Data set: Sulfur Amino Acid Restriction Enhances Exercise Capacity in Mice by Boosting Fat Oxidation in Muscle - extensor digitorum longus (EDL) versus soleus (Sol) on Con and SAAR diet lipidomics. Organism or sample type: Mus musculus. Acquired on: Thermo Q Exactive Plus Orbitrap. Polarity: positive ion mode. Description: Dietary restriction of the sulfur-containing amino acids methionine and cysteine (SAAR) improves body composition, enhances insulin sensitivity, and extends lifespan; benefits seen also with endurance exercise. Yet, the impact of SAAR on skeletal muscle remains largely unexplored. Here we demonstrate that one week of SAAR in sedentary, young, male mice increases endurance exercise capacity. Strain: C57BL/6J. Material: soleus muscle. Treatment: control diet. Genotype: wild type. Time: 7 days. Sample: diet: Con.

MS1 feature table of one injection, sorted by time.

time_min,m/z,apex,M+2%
17.56,536.165,7.6e4,-
17.56,728.587,7.1e4,-
17.56,674.289,6.2e4,-
17.58,766.535,4.7e5,-
17.58,732.613,4.1e5,-
17.58,341.304,2.4e5,-
17.58,778.534,2.2e5,-
17.58,752.519,2.0e5,-
17.58,724.488,1.6e5,-
17.58,625.576,1.0e5,-
17.58,327.201,1.0e5,-
17.58,531.271,8.5e4,-
17.58,263.236,6.6e4,-
17.60,726.660,2.9e5,-
17.60,647.558,2.5e5,-
17.60,724.681,1.2e5,-
17.60,761.723,9.7e4,-
17.60,824.654,9.0e4,-
17.60,924.859,8.7e4,-
17.60,551.503,8.5e4,-
17.63,393.290,1.9e5,-
17.63,712.643,1.2e5,-
17.63,909.714,1.2e5,-
17.63,912.764,8.3e4,-
17.65,779.443,8.0e4,-
17.67,791.499,4.7e5,-
17.67,862.749,2.2e5,-
17.67,933.791,9.8e4,-
17.70,321.314,2.9e5,-
17.70,720.612,2.7e5,-
17.70,766.692,2.2e5,-
17.70,838.749,2.0e5,-
17.70,710.628,1.4e5,-
17.70,612.556,8.3e4,-
17.70,626.591,7.4e4,-
17.70,289.292,6.9e4,-
17.72,764.675,2.8e5,-
17.72,738.660,2.6e5,-
17.72,889.766,1.6e5,-
17.72,696.686,1.3e5,-
17.72,687.553,1.3e5,-
17.72,652.659,9.2e4,-
17.72,689.981,8.6e4,-
17.79,888.763,2.3e5,-
17.79,935.730,1.3e5,-
17.79,664.660,1.3e5,-
17.79,529.461,1.1e5,-
17.79,556.441,9.8e4,-
17.79,814.670,9.0e4,-
17.79,585.240,7.9e4,-
17.81,784.457,4.9e5,-
17.81,441.224,4.4e5,-
17.81,727.565,3.1e5,-
17.81,792.604,2.6e5,-
17.81,705.499,1.9e5,-
17.81,851.536,1.8e5,-
17.81,787.709,1.6e5,-
17.81,736.646,1.4e5,-
17.81,779.593,1.1e5,-
17.81,793.709,1.0e5,-
17.81,371.315,1.0e5,-
17.81,259.282,9.4e4,-
17.84,699.596,6.2e5,-
17.84,778.692,3.8e5,-
17.84,864.764,3.5e5,-
17.84,806.620,2.1e5,-
17.84,670.598,1.8e5,-
17.84,914.780,1.7e5,-
17.84,823.505,1.4e5,-
17.84,724.729,1.1e5,-
17.84,650.663,9.6e4,-
17.84,719.620,9.4e4,-
17.84,273.257,9.2e4,-
17.84,360.207,7.4e4,-
17.86,880.760,5.6e5,-
17.86,915.783,1.6e5,-
17.86,790.689,1.6e5,-
17.86,682.486,9.1e4,-
17.86,688.983,7.9e4,-
17.86,671.328,7.4e4,-
17.88,694.599,1.3e5,-
17.88,709.581,8.6e4,-
17.91,344.315,1.1e5,-
17.93,588.477,1.2e5,-
17.93,965.911,7.9e4,-
17.93,520.347,7.2e4,-
17.95,696.613,3.7e5,-
17.95,911.730,1.4e5,-
17.95,602.493,1.3e5,-
17.95,418.279,7.4e4,-
17.98,892.905,2.0e5,-
17.98,817.756,1.4e5,-
17.98,614.274,8.7e4,-
17.98,646.011,8.3e4,-
17.98,490.301,7.5e4,-
18.00,890.780,3.1e5,-
18.00,544.508,2.9e5,-
18.00,271.241,1.1e5,-
18.00,256.263,9.5e4,-
18.00,723.510,8.3e4,-
